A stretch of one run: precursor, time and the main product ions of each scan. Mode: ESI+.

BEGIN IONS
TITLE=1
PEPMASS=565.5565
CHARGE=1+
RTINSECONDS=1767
123.1042 14
127.0833 21
137.0795 6
141.0595 24
165.0604 6
169.1683 33
183.1177 38
197.1924 19
211.1746 6
225.2545 16
239.2822 14
253.2650 38
257.2990 6
263.2809 15
267.2955 7
281.1940 54
291.2088 53
297.2365 39
308.6636 19
309.2917 100
325.2933 11
547.5654 19
END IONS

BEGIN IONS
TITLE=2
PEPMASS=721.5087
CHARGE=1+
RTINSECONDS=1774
184.0345 75
334.8275 12
397.4238 18
415.4395 16
435.5271 12
437.4857 17
490.4849 11
575.9637 14
595.5377 15
596.8353 13
605.0560 23
623.7154 18
633.6031 12
636.4685 38
639.5402 60
653.3128 22
661.6375 45
663.5192 69
676.7637 16
692.1424 26
702.9910 27
703.8130 100
END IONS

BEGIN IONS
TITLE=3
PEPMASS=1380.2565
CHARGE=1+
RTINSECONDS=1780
649.6796 45
825.7626 38
1012.1029 34
1105.2197 87
1109.9720 44
1124.1992 21
1162.0096 26
1289.1930 22
1312.6974 18
1320.4294 7
1321.4335 57
1322.2755 10
1344.2766 63
1350.3751 17
1362.2532 100
END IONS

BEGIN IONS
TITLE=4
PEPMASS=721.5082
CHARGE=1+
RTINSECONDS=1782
184.0858 90
338.2935 32
353.2526 49
397.2828 100
409.4579 27
465.4141 21
547.5721 35
577.7510 20
581.4300 39
597.6024 21
603.7134 24
605.3320 28
636.3603 26
639.2807 68
647.6263 26
653.2498 60
661.6330 22
663.4851 48
677.7580 32
678.6805 29
702.9349 47
703.7780 84
END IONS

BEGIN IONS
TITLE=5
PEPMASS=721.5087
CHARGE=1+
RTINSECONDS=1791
184.1410 56
283.3512 19
291.2457 26
397.3345 38
437.2426 40
474.5574 19
533.5136 16
564.1472 20
581.3676 17
606.9477 23
623.8121 20
636.4573 30
639.0788 92
647.6228 16
653.1945 52
660.6110 19
661.4529 55
663.5002 100
685.8192 21
702.6263 66
703.7849 36
704.7895 17
END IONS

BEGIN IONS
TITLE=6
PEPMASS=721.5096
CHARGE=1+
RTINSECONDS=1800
184.0911 78
197.1836 19
364.3836 19
397.3222 36
437.2812 21
449.3016 24
508.3098 19
518.9614 18
557.3710 21
571.4015 28
577.6622 20
585.3098 22
601.5513 32
639.1170 69
653.2590 34
661.4200 62
663.3748 100
665.7524 31
678.5646 39
693.8161 20
702.6259 67
704.5775 31
END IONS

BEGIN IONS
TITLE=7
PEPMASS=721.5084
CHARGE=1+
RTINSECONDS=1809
184.1132 90
397.3575 55
407.6535 23
410.3157 27
427.4060 28
434.5201 28
437.3401 25
464.4965 24
516.9698 26
580.5413 39
581.3375 26
605.3060 36
636.5117 26
639.4651 37
648.0139 23
653.3511 53
661.2925 83
662.4764 31
663.6434 100
687.0403 23
702.6232 71
703.4877 92
END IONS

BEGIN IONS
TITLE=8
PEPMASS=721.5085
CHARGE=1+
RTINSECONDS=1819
184.0682 38
336.3914 19
397.3424 57
469.1147 33
517.2889 19
577.4431 22
581.1592 20
585.1436 19
591.4949 21
597.6024 49
601.5624 41
605.3148 25
636.6273 37
638.4766 26
639.1248 68
647.4825 27
649.3663 28
653.2646 46
661.6635 69
663.5117 90
702.6832 54
703.7455 100
END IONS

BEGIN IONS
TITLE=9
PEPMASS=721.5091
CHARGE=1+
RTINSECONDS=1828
184.0746 40
375.3112 26
397.2993 52
415.2235 14
437.3002 17
535.8306 12
556.8765 23
570.3705 13
571.1500 15
581.1412 59
597.7736 21
636.3204 16
638.3427 13
639.2885 66
651.3583 17
653.2881 44
661.3373 100
663.3466 30
702.7980 42
703.5507 25
704.7748 13
711.2395 13
END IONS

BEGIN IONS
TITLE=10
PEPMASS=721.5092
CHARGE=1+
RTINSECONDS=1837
184.1288 22
343.3071 14
397.4492 55
437.3668 18
495.0060 11
540.6289 13
562.5856 15
563.5595 13
571.2859 24
580.9502 13
589.6330 13
595.0510 23
597.6031 20
639.2857 100
652.5758 24
653.4235 11
661.5851 58
663.4985 61
679.3251 14
685.6580 23
702.7739 31
703.4597 27
END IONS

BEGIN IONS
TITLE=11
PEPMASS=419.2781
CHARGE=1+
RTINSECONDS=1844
127.0914 6
149.1787 6
187.0082 8
211.1344 3
254.9917 71
269.0739 100
275.1313 11
278.8671 9
289.2848 3
293.3052 9
301.2634 11
332.7453 4
334.2459 6
337.1795 17
351.1499 3
359.2754 14
361.2784 7
391.3038 4
400.7232 8
END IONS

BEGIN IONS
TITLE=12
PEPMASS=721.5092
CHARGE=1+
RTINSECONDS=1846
184.0380 37
185.0375 12
331.2899 15
397.3941 48
409.3998 15
463.3852 13
465.3215 33
467.0938 22
553.1136 14
571.2120 17
581.4631 40
589.2721 17
591.7100 12
597.4882 17
636.4711 20
639.1999 100
653.2245 36
660.7707 35
661.5942 37
663.3967 46
689.6391 23
703.7523 37
END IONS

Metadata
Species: Homo sapiens
Acquired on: LTQ Orbitrap Velos
Run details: strain: HEK293T; time: 48 h; material: cells; treatment: viral protein orf6 plasmid
Dataset: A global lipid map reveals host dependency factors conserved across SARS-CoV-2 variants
